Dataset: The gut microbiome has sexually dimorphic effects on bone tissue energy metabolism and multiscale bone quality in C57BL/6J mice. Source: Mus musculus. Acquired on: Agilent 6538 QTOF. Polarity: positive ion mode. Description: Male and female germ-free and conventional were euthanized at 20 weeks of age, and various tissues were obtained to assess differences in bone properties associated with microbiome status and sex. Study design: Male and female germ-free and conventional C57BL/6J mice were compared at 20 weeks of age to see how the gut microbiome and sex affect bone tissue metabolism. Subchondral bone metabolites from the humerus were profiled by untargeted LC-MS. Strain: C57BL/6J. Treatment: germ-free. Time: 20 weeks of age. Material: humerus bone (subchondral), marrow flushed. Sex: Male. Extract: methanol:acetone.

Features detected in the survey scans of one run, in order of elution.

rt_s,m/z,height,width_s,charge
547,152.901,2.6e3,159,-
547,174.148,2.2e3,14,-
547,130.155,1.8e3,34,-
547,295.188,1.6e3,34,-
547,1559.916,1.0e3,15,-
548,126.997,1.8e3,52,-
548,241.882,1.5e3,14,-
548,1221.977,1.2e3,44,-
550,139.121,2.1e3,12,-
550,272.873,1.5e3,8,-
551,108.957,4.3e3,26,-
551,134.891,3.3e3,148,-
551,124.260,1.5e3,37,-
551,124.202,1.2e3,22,-
552,115.956,4.6e3,29,-
554,136.061,2.6e3,16,-
554,135.923,2.2e3,11,-
554,112.987,2.0e3,23,-
554,166.133,1.9e3,16,-
554,124.175,1.6e3,50,-
554,226.152,1.5e3,14,-
554,194.932,1.4e3,7,-
554,318.871,1.0e3,12,-
555,601.329,3.8e3,10,3
555,102.088,1.9e3,52,-
555,124.191,1.1e3,10,-
556,184.070,3.7e3,8,-
556,111.513,2.9e3,8,-
556,124.998,2.2e3,11,-
556,100.942,1.9e3,12,-
556,120.903,1.8e3,12,-
558,126.961,5.4e3,38,-
558,221.015,2.9e3,10,-
558,102.937,2.5e3,38,-
558,126.097,1.8e3,11,-
558,111.073,1.2e3,8,-
559,100.932,2.9e3,15,-
559,128.960,2.5e3,44,-
560,124.160,1.9e3,16,-
563,122.141,1.1e3,56,-
